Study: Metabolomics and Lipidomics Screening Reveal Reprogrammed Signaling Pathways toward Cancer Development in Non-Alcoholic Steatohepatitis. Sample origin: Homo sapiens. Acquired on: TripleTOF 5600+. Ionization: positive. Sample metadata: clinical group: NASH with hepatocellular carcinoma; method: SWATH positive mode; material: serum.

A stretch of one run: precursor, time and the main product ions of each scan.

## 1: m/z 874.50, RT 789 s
86.0948  67%
120.0790  94%
129.0999  70%
159.0900  84%
763.4059  46%
853.4242  55%
854.2396  55%
854.4294  77%
855.1808  51%
855.5255  51%
855.6243  100%
856.7103  90%
859.4163  90%
860.6126  49%

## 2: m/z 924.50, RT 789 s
120.0796  25%
908.0059  31%
908.1353  24%
909.3324  37%
909.4979  38%
910.6915  85%
910.8543  30%
911.3303  24%
912.0599  100%
912.6683  22%
913.4594  22%
913.5474  26%
914.5264  43%
914.7556  27%

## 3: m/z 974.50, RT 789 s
366.1392  20%
970.3057  21%
970.4666  22%
970.5734  35%
970.7242  34%
970.8629  21%
971.5104  29%
971.7812  37%
971.9778  23%
972.0969  100%
972.5284  20%
972.6501  25%
972.7699  24%
972.9377  26%

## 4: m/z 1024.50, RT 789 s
1005.2748  60%
1006.1296  37%
1006.7316  73%
1006.8697  33%
1007.5051  33%
1007.7089  55%
1008.2042  100%
1008.3745  49%
1008.9990  38%
1009.5555  39%
1009.6827  62%
1009.9080  39%
1011.1302  72%
1011.8021  33%

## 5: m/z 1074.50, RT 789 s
204.0866  61%
366.1427  79%
657.2330  100%
1050.7147  67%
1051.2710  67%
1051.5093  69%
1052.4330  73%
1052.9475  60%
1053.4973  77%
1055.3818  57%
1063.3617  64%

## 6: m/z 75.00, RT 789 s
50.0140  3%
51.0216  11%
53.0004  27%
53.0373  7%
56.9633  1%
58.8655  1%
59.0467  100%
60.0481  4%
60.0766  4%
61.0274  10%
65.0378  9%
69.0435  6%
70.0656  4%
72.0829  4%

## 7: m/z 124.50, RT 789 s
58.0635  56%
59.0475  46%
59.0706  20%
65.0374  24%
73.0643  41%
77.0374  28%
81.0679  11%
91.0523  28%
109.0134  14%
118.0849  100%
120.0850  14%
121.0306  11%
121.0931  22%
122.0939  10%

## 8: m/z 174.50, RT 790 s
77.0393  49%
84.9601  56%
115.0576  36%
117.0683  58%
121.0266  44%
130.0610  46%
135.0440  64%
143.0713  36%
149.0269  100%
157.0928  54%
161.0951  72%
163.0381  64%
165.0667  49%
170.1008  68%

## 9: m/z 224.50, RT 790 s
67.0541  28%
95.0866  51%
109.1018  33%
119.0854  31%
127.0408  25%
133.1016  29%
149.0245  100%
159.0665  34%
175.1512  69%
193.1576  38%
205.1601  78%
207.1591  28%
211.1682  34%
217.1045  24%

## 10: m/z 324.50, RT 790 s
85.0284  28%
179.1094  8%
257.1758  14%
258.1761  4%
259.1635  5%
291.2164  4%
314.1422  5%
315.1358  22%
315.2010  5%
316.1387  6%
316.2476  100%
317.2514  27%
318.2664  6%
320.2943  8%

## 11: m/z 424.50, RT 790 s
185.1195  9%
321.2608  12%
339.2737  12%
353.2530  15%
371.2580  10%
372.2644  8%
389.2725  15%
409.1879  9%
410.2368  9%
412.2982  11%
413.1730  7%
414.3001  100%
415.3025  28%
416.3142  12%

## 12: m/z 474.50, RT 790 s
147.0678  37%
221.0851  33%
341.0180  94%
342.0243  36%
369.1250  29%
429.0870  46%
445.1257  100%
446.1184  29%
454.2946  29%
465.2762  27%
468.2747  42%
470.2746  65%
471.2279  28%
472.2949  29%

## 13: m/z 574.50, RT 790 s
221.0789  22%
299.1376  14%
341.1159  18%
357.2734  14%
454.2892  52%
470.2669  100%
471.2707  21%
488.2731  15%
489.2853  15%
551.2836  15%
563.3136  20%
565.2250  35%
568.2457  28%
569.2500  22%

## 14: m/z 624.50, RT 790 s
221.0845  24%
345.1441  42%
355.0708  63%
356.0744  20%
397.0775  26%
603.2010  25%
606.2012  26%
606.3206  17%
608.3113  24%
610.1799  100%
611.1829  47%
612.1956  47%
613.1877  29%
614.1899  24%

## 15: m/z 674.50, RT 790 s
299.1398  70%
315.1068  44%
429.1674  91%
511.1985  48%
529.2085  100%
587.2104  40%
605.2250  34%
629.2276  87%
630.2299  37%
631.2373  38%
647.2410  59%
649.2471  38%
657.2593  45%
665.2499  73%

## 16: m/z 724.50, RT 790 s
120.0791  18%
159.0925  17%
311.0172  24%
515.1121  32%
517.1200  17%
703.2054  43%
704.2126  30%
705.2305  19%
711.1720  15%
714.1984  21%
719.2318  56%
720.2310  27%
721.2189  100%
722.2182  32%

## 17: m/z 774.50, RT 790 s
70.0654  45%
84.0826  38%
86.0957  68%
120.0812  100%
129.1038  84%
130.0651  29%
136.0763  29%
159.0937  82%
739.3403  30%
759.3954  32%
761.4073  38%
762.9150  62%
763.4120  45%
766.4269  31%

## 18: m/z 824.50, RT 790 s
70.0637  46%
86.0953  58%
120.0801  100%
129.1021  76%
159.0911  82%
762.9085  60%
763.4091  54%
763.9113  43%
783.4156  54%
783.9317  42%
805.4368  55%
806.7074  47%
806.8312  36%
815.4387  37%

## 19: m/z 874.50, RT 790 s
86.0964  51%
120.0817  72%
129.1023  67%
159.0927  66%
853.1042  58%
853.9347  49%
854.2092  53%
854.3617  68%
854.9617  58%
855.4521  61%
856.7642  100%
856.9772  48%
858.1398  61%
859.4809  56%

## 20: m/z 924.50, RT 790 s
120.0810  45%
129.1025  42%
908.4231  43%
909.2978  84%
909.4006  92%
910.6000  52%
910.7482  82%
910.9186  100%
911.4799  50%
911.9054  63%
912.0835  45%
912.1976  59%
913.2511  48%
914.6132  70%

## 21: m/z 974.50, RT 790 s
204.0842  27%
366.1433  33%
657.2310  36%
969.0283  28%
969.3509  29%
970.4640  73%
970.7044  61%
970.9311  25%
971.4354  43%
971.9263  100%
972.0679  84%
972.1921  32%
972.2924  25%
972.8472  64%

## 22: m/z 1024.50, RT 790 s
366.1413  21%
1005.2769  37%
1006.5339  31%
1006.6898  39%
1006.8121  42%
1007.6345  21%
1008.1665  100%
1008.3449  32%
1008.5618  29%
1008.9947  27%
1009.7090  43%
1011.0878  29%
1011.2440  21%
1012.5281  38%

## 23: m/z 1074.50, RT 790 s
204.0841  77%
366.1392  100%
657.2340  100%
1051.3983  59%
1051.4866  65%
1053.0255  79%
1053.6554  68%
1053.9465  56%
1054.5179  56%
1063.6938  72%

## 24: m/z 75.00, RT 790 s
51.0237  3%
52.0283  2%
53.0006  12%
53.0375  8%
55.0515  5%
56.0482  3%
58.9902  9%
59.0477  100%
60.0507  9%
61.0275  9%
65.0355  4%
67.0524  4%
69.0425  9%
73.0797  4%

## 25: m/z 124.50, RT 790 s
58.0651  51%
59.0494  41%
65.0360  51%
71.0597  22%
72.0799  32%
77.0386  20%
84.9596  18%
94.0457  26%
109.0109  16%
118.0845  100%
119.0894  58%
121.0316  34%
121.0721  25%
122.0944  25%

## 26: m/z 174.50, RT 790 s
77.0372  38%
105.0347  35%
107.0488  41%
117.0587  36%
121.0350  34%
135.0452  48%
135.1135  40%
149.0249  100%
152.0659  38%
161.0990  30%
162.1089  29%
163.0400  44%
165.0815  37%
170.0998  36%

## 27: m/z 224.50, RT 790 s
55.0546  43%
67.0541  58%
81.0685  37%
95.0863  46%
119.0857  33%
145.0975  30%
149.0232  80%
159.0664  37%
175.1472  63%
193.1599  36%
205.1553  100%
211.1687  28%
217.1026  28%
220.1854  33%

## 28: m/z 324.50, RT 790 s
85.0288  36%
179.1071  12%
199.1695  5%
255.1282  4%
257.1754  16%
291.2161  6%
298.1513  5%
314.1415  5%
315.1368  22%
316.1370  6%
316.2459  100%
317.2480  22%
318.2689  12%
320.2877  7%

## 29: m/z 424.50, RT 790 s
171.1333  5%
307.2456  5%
321.2676  9%
339.2726  19%
353.2482  11%
371.2683  5%
389.2688  5%
407.2891  5%
408.2860  7%
409.1880  6%
413.1438  7%
414.3029  100%
415.3063  31%
416.3095  9%

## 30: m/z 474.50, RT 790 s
147.0649  32%
341.0148  100%
343.0116  30%
429.0807  77%
445.1120  83%
446.1235  32%
447.1220  37%
454.2916  56%
463.1465  33%
464.2864  50%
468.2697  46%
469.2582  43%
470.2659  50%
471.2676  35%

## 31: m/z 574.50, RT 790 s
299.1397  31%
359.1287  30%
454.2886  30%
470.2670  100%
471.2668  39%
511.2008  20%
529.2204  24%
550.3033  27%
557.2460  31%
561.2669  22%
565.2329  42%
567.2485  17%
569.2514  27%
570.3205  16%

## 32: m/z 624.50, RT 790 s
221.0866  26%
299.1422  33%
345.1428  55%
355.0749  82%
356.0698  29%
397.0841  49%
603.1849  34%
606.1936  55%
607.1871  25%
610.1841  100%
611.1883  54%
612.1932  49%
613.3241  25%
615.4467  33%

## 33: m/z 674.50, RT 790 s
299.1384  68%
315.1006  60%
429.1706  93%
511.1949  58%
529.2047  100%
587.2162  42%
629.2287  78%
630.2281  41%
647.2355  59%
653.3860  45%
657.2355  54%
663.2802  55%
665.2369  61%
669.1968  47%

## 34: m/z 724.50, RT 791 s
86.0952  18%
120.0776  22%
311.0132  20%
515.1106  33%
701.2289  34%
703.2026  44%
705.2291  24%
714.2163  36%
718.4136  20%
719.2225  85%
719.3669  20%
720.2324  37%
721.2200  100%
722.2166  25%

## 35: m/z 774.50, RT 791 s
70.0646  42%
86.0948  52%
120.0804  93%
129.1021  71%
159.0939  100%
646.3334  28%
704.3698  37%
757.3689  29%
761.3920  34%
762.8990  64%
763.4061  63%
764.3137  33%
765.4124  28%
767.4174  27%

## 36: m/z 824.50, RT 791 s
70.0659  51%
86.0973  62%
120.0822  100%
129.1042  94%
159.0932  95%
684.3640  39%
762.9116  44%
763.3985  40%
804.4217  56%
805.4283  54%
807.4719  48%
811.4183  55%
814.4378  52%
819.9698  41%

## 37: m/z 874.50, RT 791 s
86.0975  61%
120.0824  89%
129.1028  81%
159.0939  91%
762.8953  55%
853.0881  90%
854.2317  69%
854.3800  100%
855.4521  75%
855.6096  69%
856.7513  83%
857.5566  61%
859.0764  71%
865.4549  51%

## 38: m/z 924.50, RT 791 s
908.0571  95%
908.2581  44%
908.6913  46%
909.4563  76%
910.6543  89%
910.7694  65%
911.9568  72%
912.1248  100%
912.4194  45%
913.3257  91%
913.4830  50%
914.1672  60%
915.9589  57%
916.7969  52%

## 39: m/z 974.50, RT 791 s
120.0819  28%
204.0868  28%
366.1390  46%
657.2292  28%
922.1639  29%
970.0766  27%
970.6006  100%
970.6969  35%
971.3914  41%
971.9747  50%
972.0632  49%
972.1430  80%
972.7471  27%
972.8776  40%

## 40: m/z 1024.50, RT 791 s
1005.2117  88%
1005.3936  41%
1006.5645  66%
1006.7059  100%
1006.8812  69%
1007.4874  56%
1007.6335  51%
1008.1378  50%
1008.2515  40%
1009.1401  45%
1009.5658  43%
1009.6562  42%
1011.0052  46%
1012.3669  42%

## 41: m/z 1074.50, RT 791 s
366.1411  100%
657.2491  69%
1050.5376  62%
1050.8068  78%
1051.4908  69%
1051.7697  69%
1053.8864  64%
1058.6406  61%
1061.2560  57%
1067.2697  77%

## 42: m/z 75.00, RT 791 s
53.0014  16%
53.0386  14%
55.0584  7%
56.0502  1%
59.0495  100%
60.0545  5%
60.0807  2%
61.0342  29%
65.0413  10%
68.0492  6%
69.0443  25%
70.0685  2%
72.0798  13%

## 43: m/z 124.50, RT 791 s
55.0546  41%
58.0660  53%
59.0500  100%
65.0373  21%
73.0660  36%
77.0384  25%
86.0563  20%
91.0542  28%
92.0552  18%
107.0555  21%
109.0789  21%
118.0892  99%
121.0339  38%
121.0820  21%

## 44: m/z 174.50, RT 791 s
73.0620  43%
107.0449  45%
115.0542  47%
117.0632  45%
121.0250  39%
128.0579  51%
135.0411  64%
135.1047  47%
149.0205  100%
151.0506  43%
162.1073  80%
163.0362  57%
163.1220  70%
170.0954  50%

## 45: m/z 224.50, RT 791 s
55.0547  35%
67.0526  43%
79.0543  33%
81.0697  46%
95.0847  61%
119.0859  35%
129.0681  36%
133.1019  40%
145.0983  47%
149.0228  100%
175.1482  77%
193.1597  54%
205.1597  100%
211.1686  55%

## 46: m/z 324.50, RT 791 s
85.0270  25%
144.1029  6%
179.1066  10%
257.1737  17%
291.2173  6%
295.2263  5%
314.1385  8%
315.1373  23%
315.2049  7%
316.2507  100%
317.2508  24%
318.2719  9%
320.2933  5%
321.1280  8%

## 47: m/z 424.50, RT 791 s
199.1439  8%
295.1034  9%
339.2710  16%
353.2485  14%
371.2563  10%
401.3400  9%
407.2857  13%
413.1666  11%
414.2972  100%
415.2437  8%
415.3032  30%
416.3031  17%
419.1958  9%
421.2422  8%

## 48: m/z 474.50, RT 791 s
147.0648  24%
207.0328  29%
341.0157  100%
342.0187  35%
415.3062  27%
429.0913  66%
430.0848  34%
431.0929  31%
445.1199  62%
446.1235  44%
454.2930  27%
459.1693  25%
468.2764  47%
470.2718  36%

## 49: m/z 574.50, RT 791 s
285.1288  23%
359.1226  33%
454.2958  52%
470.2637  100%
471.2740  23%
529.2059  30%
547.2435  29%
559.2875  21%
561.3177  24%
563.3330  37%
565.2325  53%
567.2573  46%
568.2507  41%
569.2981  24%

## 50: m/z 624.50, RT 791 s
221.0849  24%
345.1425  25%
355.0697  55%
356.0728  27%
397.0776  37%
415.3210  24%
432.3079  19%
606.1910  37%
607.1957  21%
610.1750  100%
611.1780  84%
612.1867  50%
613.1904  20%
614.1992  21%

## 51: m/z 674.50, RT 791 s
299.1369  49%
315.1038  44%
429.1664  50%
511.1945  43%
529.2048  100%
530.2156  32%
547.2215  33%
629.2214  55%
647.2439  59%
648.2351  31%
658.2347  40%
663.2749  40%
665.2556  63%
669.1932  32%

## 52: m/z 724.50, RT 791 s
120.0793  39%
515.1057  60%
669.2005  28%
701.2140  39%
703.1896  25%
705.2418  32%
706.3717  33%
714.2007  48%
715.2066  29%
719.2268  100%
719.3877  24%
720.2325  64%
721.2137  94%
722.2104  58%

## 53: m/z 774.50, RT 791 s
70.0651  32%
86.0961  57%
120.0806  79%
129.1024  83%
130.0626  38%
159.0924  100%
704.3824  43%
719.3913  33%
757.3405  31%
762.1326  32%
762.8997  68%
763.4081  57%
763.9053  34%
768.4222  53%

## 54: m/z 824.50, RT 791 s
70.0652  41%
86.0969  74%
120.0816  100%
129.1026  88%
130.0637  47%
159.0923  100%
217.0838  45%
762.9146  46%
763.4024  60%
773.4200  41%
805.5910  51%
806.7833  41%
809.7822  45%
812.4451  49%

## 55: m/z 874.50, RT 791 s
86.0966  64%
120.0823  98%
129.1036  89%
159.0933  100%
853.7915  66%
853.9821  69%
854.2705  61%
854.3834  64%
854.9532  61%
856.9127  83%
858.1776  75%
859.3804  59%
860.6901  61%
872.8175  59%

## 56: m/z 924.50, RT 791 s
908.0280  73%
908.2062  47%
909.1780  43%
909.3104  54%
909.4772  58%
910.6191  55%
910.7861  100%
911.4540  39%
912.0400  71%
912.9179  43%
914.6124  36%
915.7294  42%
915.9520  38%
917.3048  36%

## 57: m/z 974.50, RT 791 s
204.0859  40%
366.1381  40%
969.1724  47%
970.2226  37%
970.4390  37%
970.5903  73%
970.7202  36%
971.2711  35%
971.5667  50%
971.9678  96%
972.0952  100%
972.2069  37%
972.4307  36%
972.8520  45%

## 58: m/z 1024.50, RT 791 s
1005.2118  39%
1005.3549  50%
1006.5195  32%
1006.7328  92%
1006.8771  48%
1008.0663  100%
1008.2474  52%
1008.3589  35%
1008.9935  44%
1009.4767  31%
1009.5519  34%
1009.7700  45%
1011.1167  71%
1011.7990  33%

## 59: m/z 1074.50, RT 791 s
366.1384  100%
657.2237  88%
1051.2273  82%
1051.4546  57%
1051.6956  68%
1051.8519  73%
1053.1169  58%
1054.4949  90%
1061.5261  71%
1062.3970  58%
1063.4050  58%

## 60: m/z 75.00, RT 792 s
50.0168  11%
53.0027  21%
53.0415  6%
58.0258  7%
58.0609  6%
59.0494  100%
60.0486  11%
60.0787  10%
61.0282  16%
62.0372  6%
65.0347  5%
69.0461  8%
70.0654  7%
72.0810  5%

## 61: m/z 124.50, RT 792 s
55.0543  19%
58.0647  46%
59.0492  55%
59.0720  17%
65.0383  36%
67.0529  17%
70.0659  17%
72.0799  31%
73.0658  23%
81.0727  19%
109.0873  36%
114.0934  22%
118.0866  100%
121.0267  25%

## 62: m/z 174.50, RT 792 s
81.0687  45%
84.9574  35%
95.0813  41%
105.0683  39%
117.0665  48%
119.0804  38%
135.0409  60%
149.0222  100%
153.0663  49%
158.0995  68%
162.1120  46%
169.0929  47%
170.0935  53%
171.1489  57%

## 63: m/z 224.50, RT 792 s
67.0531  24%
81.0679  19%
83.0844  21%
95.0834  44%
109.0986  23%
149.0234  56%
175.1474  75%
176.1539  19%
181.0840  22%
193.1585  49%
205.1591  100%
211.1703  26%
219.1713  18%
220.1837  28%

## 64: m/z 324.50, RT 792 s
85.0286  39%
112.8960  7%
179.1055  11%
257.1732  19%
269.1796  7%
295.2441  7%
305.1139  8%
314.1430  13%
315.1317  26%
315.2194  7%
316.1469  10%
316.2507  100%
317.2531  25%
318.2774  11%

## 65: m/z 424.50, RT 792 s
198.0329  7%
243.2111  7%
295.1024  7%
321.2543  10%
339.2649  16%
353.2466  10%
371.2518  6%
389.2646  8%
407.2735  6%
408.2863  6%
414.2966  100%
415.2462  6%
415.2972  33%
416.3058  8%

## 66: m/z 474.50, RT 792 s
221.0816  31%
341.0192  81%
342.0200  30%
429.0865  55%
430.0876  30%
431.0965  56%
445.1170  100%
446.1149  28%
451.2145  37%
453.2131  35%
454.2952  45%
455.2943  42%
468.2727  44%
470.2625  64%

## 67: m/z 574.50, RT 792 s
341.1121  30%
359.1234  51%
381.1024  20%
454.2968  42%
470.2603  100%
471.2745  35%
511.1979  26%
529.2083  47%
551.2679  40%
553.2659  22%
565.2276  67%
566.2313  26%
568.2433  43%
569.2502  41%

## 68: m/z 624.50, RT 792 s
174.8848  20%
221.0848  22%
345.1469  36%
355.0702  66%
356.0701  26%
397.0776  66%
415.3166  35%
603.1816  51%
606.1893  58%
608.1752  28%
610.1804  100%
611.1789  47%
612.1758  48%
613.1724  26%

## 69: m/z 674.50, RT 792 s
299.1375  56%
315.1120  57%
429.1651  100%
511.1944  59%
529.2080  61%
587.2069  46%
629.2307  96%
647.2344  53%
653.3890  47%
655.3427  54%
657.2371  52%
663.2795  39%
665.2440  71%
665.3345  70%

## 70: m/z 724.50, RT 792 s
120.0803  30%
129.1013  26%
159.0917  39%
311.0196  26%
515.1053  70%
702.0913  27%
703.1973  60%
705.2430  30%
706.3678  27%
714.2071  43%
715.2078  26%
719.2407  88%
721.2159  100%
722.2195  54%

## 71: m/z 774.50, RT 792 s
70.0655  52%
86.0971  57%
120.0816  85%
129.1035  71%
159.0918  100%
696.3508  40%
759.4153  62%
760.2350  42%
761.3646  43%
762.9001  53%
763.4109  63%
763.8915  48%
764.0745  42%
771.4467  47%

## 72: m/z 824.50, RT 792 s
70.0637  42%
86.0954  67%
120.0800  100%
129.1006  66%
159.0911  98%
217.0801  42%
762.8951  35%
784.4290  34%
804.2747  35%
805.5666  42%
806.7040  42%
807.8786  49%
810.2084  35%
822.1049  41%

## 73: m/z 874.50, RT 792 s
86.0946  46%
120.0805  71%
129.1012  77%
159.0918  62%
762.9017  51%
852.9732  50%
854.2870  52%
855.4434  51%
855.5738  73%
856.4565  54%
856.6765  100%
857.4710  44%
857.7734  45%
859.4534  46%

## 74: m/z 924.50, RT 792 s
120.0804  26%
908.0215  34%
909.4298  100%
910.4812  24%
910.6194  36%
911.5167  36%
912.0343  33%
912.2253  24%
912.8683  26%
913.2314  26%
913.4310  30%
914.6214  37%
914.8233  30%
915.4588  26%

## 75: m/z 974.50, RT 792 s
204.0866  24%
366.1393  31%
657.2368  30%
957.7418  24%
969.0180  34%
970.5560  65%
970.7289  89%
971.0521  24%
971.5861  24%
971.8003  39%
971.9681  100%
972.0978  63%
972.2647  25%
972.8562  63%

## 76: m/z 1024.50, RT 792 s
1005.2408  49%
1006.1617  38%
1006.6592  100%
1006.8326  56%
1007.5667  51%
1008.0818  93%
1009.4576  35%
1009.5853  32%
1009.7177  53%
1011.0009  35%
1011.2772  30%
1011.7382  33%
1012.5515  42%
1013.9870  40%

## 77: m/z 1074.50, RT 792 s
204.0849  66%
366.1379  76%
657.2335  100%
1050.9254  54%
1051.3414  64%
1053.2618  49%
1053.6741  54%
1054.5978  70%
1056.0383  55%
1060.3142  55%
1064.0905  50%
1070.6907  52%
1072.5114  57%

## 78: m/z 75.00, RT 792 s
53.0027  21%
53.0382  5%
54.0433  3%
58.0647  6%
59.0491  100%
60.0476  5%
60.0792  6%
61.0295  13%
63.9980  1%
65.0382  3%
69.0425  3%
70.0447  4%
70.0655  3%
73.0620  8%

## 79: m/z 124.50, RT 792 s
58.0635  42%
59.0489  37%
65.0384  12%
67.0517  10%
72.0785  12%
77.0348  10%
84.0429  9%
84.9582  17%
93.0513  11%
108.0806  10%
109.0712  11%
118.0855  100%
121.0273  13%
122.0952  14%

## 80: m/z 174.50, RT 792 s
69.0695  26%
77.0377  33%
105.0686  29%
121.0984  26%
123.1168  25%
130.0671  40%
133.0697  42%
135.1061  41%
149.0200  100%
150.1101  26%
151.1133  27%
162.1071  34%
163.0389  62%
168.1521  26%

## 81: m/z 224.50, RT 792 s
55.0541  52%
67.0544  49%
81.0679  63%
95.0844  82%
109.0997  58%
133.1030  42%
147.1172  45%
149.0240  94%
159.0653  40%
175.1502  98%
193.1595  73%
205.1585  100%
211.1669  57%
220.1817  50%

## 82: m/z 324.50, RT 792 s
85.0277  30%
114.8935  5%
179.1077  16%
257.1782  16%
291.2183  14%
303.1970  7%
314.1475  8%
315.1371  28%
316.2493  100%
317.2503  20%
318.2587  6%
318.2797  5%
320.2975  7%
322.1575  6%

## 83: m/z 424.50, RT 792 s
185.1196  9%
198.0341  10%
201.1661  9%
321.2559  10%
339.2666  17%
341.0157  8%
353.2459  13%
371.2550  11%
389.2721  12%
407.2772  8%
413.2380  8%
414.2996  100%
415.3002  41%
416.3087  14%

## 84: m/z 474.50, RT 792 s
221.0814  38%
341.0204  90%
342.0198  30%
369.1243  29%
429.0901  82%
430.0881  30%
445.1245  100%
446.1168  34%
447.1255  41%
451.2180  35%
454.2981  45%
468.2670  52%
470.2676  76%
471.2646  51%

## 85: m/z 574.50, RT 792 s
341.1136  32%
359.1230  57%
470.2633  100%
471.2700  24%
511.1972  34%
529.2049  63%
530.2175  21%
547.2242  23%
548.2158  23%
551.2960  22%
554.2641  21%
561.2857  21%
565.2272  81%
566.2325  26%

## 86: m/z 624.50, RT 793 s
221.0867  26%
345.1442  43%
355.0704  100%
356.0706  31%
397.0783  99%
398.0792  28%
415.3236  49%
603.1844  92%
604.1886  24%
606.1938  69%
607.2135  28%
610.1851  90%
611.1868  75%
612.1874  49%

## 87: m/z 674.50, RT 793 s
299.1410  41%
315.1125  46%
333.1392  40%
429.1667  57%
511.2047  47%
529.2114  65%
629.2244  51%
630.2379  43%
647.2372  44%
657.2404  51%
665.2457  49%
665.3224  100%
666.3196  46%
669.1969  46%

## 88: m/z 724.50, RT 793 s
120.0803  23%
311.0210  22%
515.1089  49%
517.1249  26%
701.2208  28%
703.2096  35%
705.2271  24%
710.1617  24%
714.2068  67%
715.2081  26%
717.2390  22%
719.2395  100%
721.2128  87%
722.2200  38%

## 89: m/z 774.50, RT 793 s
86.0969  60%
120.0815  100%
129.1035  67%
159.0932  90%
217.0820  47%
752.2971  47%
762.3390  49%
762.8788  36%
763.4077  73%
763.9064  53%
765.2474  43%
766.0646  45%
766.4313  37%
770.3861  37%

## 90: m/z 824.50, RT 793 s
70.0643  41%
86.0947  67%
120.0799  100%
129.1024  80%
159.0922  100%
762.9018  95%
763.4044  45%
796.4197  45%
806.6768  42%
808.3760  40%
809.0978  40%
809.4404  41%
810.3943  52%
811.4290  41%

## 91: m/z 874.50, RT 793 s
86.0970  44%
120.0817  73%
129.1040  61%
159.0924  65%
854.2244  100%
854.4584  75%
854.9498  52%
855.4675  54%
855.6552  63%
856.6826  38%
857.3406  41%
857.9118  40%
858.2211  42%
863.9911  45%
